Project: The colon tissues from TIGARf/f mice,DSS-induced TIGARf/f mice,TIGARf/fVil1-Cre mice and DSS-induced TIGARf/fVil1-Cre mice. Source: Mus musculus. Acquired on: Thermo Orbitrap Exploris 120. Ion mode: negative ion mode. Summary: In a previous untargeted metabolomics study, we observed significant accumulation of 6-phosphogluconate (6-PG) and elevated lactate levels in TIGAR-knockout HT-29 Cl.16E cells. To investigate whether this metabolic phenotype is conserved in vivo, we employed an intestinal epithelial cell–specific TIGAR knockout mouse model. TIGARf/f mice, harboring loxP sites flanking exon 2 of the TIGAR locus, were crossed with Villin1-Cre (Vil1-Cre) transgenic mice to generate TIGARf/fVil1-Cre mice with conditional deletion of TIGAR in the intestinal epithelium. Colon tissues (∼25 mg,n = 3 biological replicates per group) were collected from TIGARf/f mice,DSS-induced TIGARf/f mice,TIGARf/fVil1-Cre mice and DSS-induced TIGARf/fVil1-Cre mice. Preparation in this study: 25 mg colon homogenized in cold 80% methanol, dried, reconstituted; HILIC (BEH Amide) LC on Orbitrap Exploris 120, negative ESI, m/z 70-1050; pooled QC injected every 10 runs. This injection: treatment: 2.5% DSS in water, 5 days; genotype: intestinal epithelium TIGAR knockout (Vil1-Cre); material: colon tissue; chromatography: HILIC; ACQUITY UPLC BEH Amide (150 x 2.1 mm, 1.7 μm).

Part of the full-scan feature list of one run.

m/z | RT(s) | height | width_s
239.077 | 419 | 2.0e7 | 2
104.035 | 419 | 5.0e6 | 3
215.033 | 419 | 4.7e6 | 3
222.062 | 419 | 1.5e6 | 2
161.046 | 420 | 1.3e7 | 2
87.009 | 420 | 2.9e6 | 2
182.022 | 420 | 2.6e6 | 2
99.009 | 420 | 1.7e6 | 4
217.003 | 421 | 1.5e6 | 53
299.026 | 425 | 1.5e6 | 2
214.049 | 425 | 4.3e7 | 2
388.109 | 426 | 4.0e6 | 2
325.114 | 426 | 1.5e6 | 2
115.004 | 427 | 3.8e6 | 2
71.014 | 427 | 3.4e6 | 2
146.966 | 430 | 4.0e6 | 13
572.080 | 433 | 3.5e6 | 2
174.041 | 435 | 8.7e6 | 2
318.077 | 436 | 2.6e6 | 2
146.966 | 437 | 4.1e6 | 5
231.023 | 438 | 2.7e6 | 1
129.019 | 438 | 3.0e6 | 3
85.029 | 438 | 2.3e6 | 2
173.009 | 438 | 1.9e6 | 2
146.046 | 439 | 1.9e8 | 2
102.056 | 439 | 2.4e7 | 2
128.035 | 440 | 3.8e7 | 2
315.081 | 440 | 1.1e7 | 3
337.063 | 440 | 4.0e6 | 3
168.028 | 440 | 2.8e6 | 5
101.024 | 440 | 1.5e6 | 2
359.044 | 440 | 2.2e6 | 4
101.024 | 441 | 2.1e6 | 2
231.023 | 442 | 2.7e6 | 3
146.966 | 444 | 2.5e6 | 2
273.038 | 444 | 8.3e6 | 2
146.966 | 446 | 3.7e6 | 3
88.040 | 448 | 2.1e6 | 7
132.030 | 449 | 1.3e7 | 7
287.050 | 449 | 1.7e6 | 5
101.024 | 449 | 1.6e6 | 6
346.055 | 456 | 3.3e6 | 7
386.033 | 459 | 1.9e6 | 3
146.966 | 464 | 3.5e6 | 15
628.056 | 467 | 3.3e6 | 2
606.074 | 467 | 2.8e7 | 2
662.102 | 468 | 1.0e7 | 2
540.054 | 468 | 8.4e6 | 2
133.014 | 468 | 4.7e6 | 3
333.059 | 471 | 3.5e6 | 2
146.966 | 471 | 3.2e6 | 5
613.140 | 475 | 4.0e6 | 2
487.100 | 475 | 1.8e6 | 2
388.055 | 475 | 4.3e6 | 1
96.960 | 475 | 3.6e7 | 2
194.928 | 475 | 8.0e6 | 1
174.937 | 475 | 5.0e6 | 2
252.915 | 475 | 2.1e6 | 2
194.906 | 476 | 2.8e6 | 3
146.966 | 478 | 3.1e6 | 3
445.053 | 480 | 3.3e6 | 2
565.048 | 480 | 1.2e7 | 2
587.030 | 480 | 1.8e6 | 2
78.959 | 482 | 1.2e7 | 1
243.028 | 482 | 2.5e6 | 8
210.029 | 483 | 5.2e6 | 3
96.970 | 483 | 3.6e6 | 3
421.064 | 483 | 2.6e6 | 2
232.010 | 483 | 1.5e6 | 5
78.959 | 483 | 1.3e7 | 2
133.014 | 484 | 3.6e6 | 10
78.959 | 488 | 2.4e6 | 2
146.966 | 496 | 3.5e6 | 10
78.959 | 501 | 1.6e6 | 2
78.959 | 501 | 1.8e6 | 2
78.959 | 503 | 1.6e6 | 2
78.959 | 504 | 1.5e6 | 2
146.966 | 509 | 3.6e6 | 14
579.027 | 513 | 2.8e6 | 3
168.043 | 520 | 1.7e6 | 19
146.966 | 524 | 3.0e6 | 8
611.144 | 527 | 3.4e7 | 3
633.126 | 527 | 4.2e6 | 4
305.069 | 527 | 2.4e7 | 3
272.089 | 527 | 2.3e6 | 3
306.067 | 527 | 2.0e6 | 3
304.061 | 527 | 1.7e6 | 3
146.966 | 531 | 1.8e6 | 3
146.966 | 542 | 3.3e6 | 10
146.966 | 543 | 3.4e6 | 1
146.966 | 549 | 3.5e6 | 7
146.966 | 565 | 3.7e6 | 17
146.966 | 570 | 3.8e6 | 3
146.966 | 574 | 3.8e6 | 3
146.966 | 578 | 3.9e6 | 5
146.966 | 582 | 4.0e6 | 4
146.966 | 585 | 3.9e6 | 2
146.966 | 586 | 3.8e6 | 1
146.966 | 591 | 4.1e6 | 6
146.966 | 594 | 3.9e6 | 1
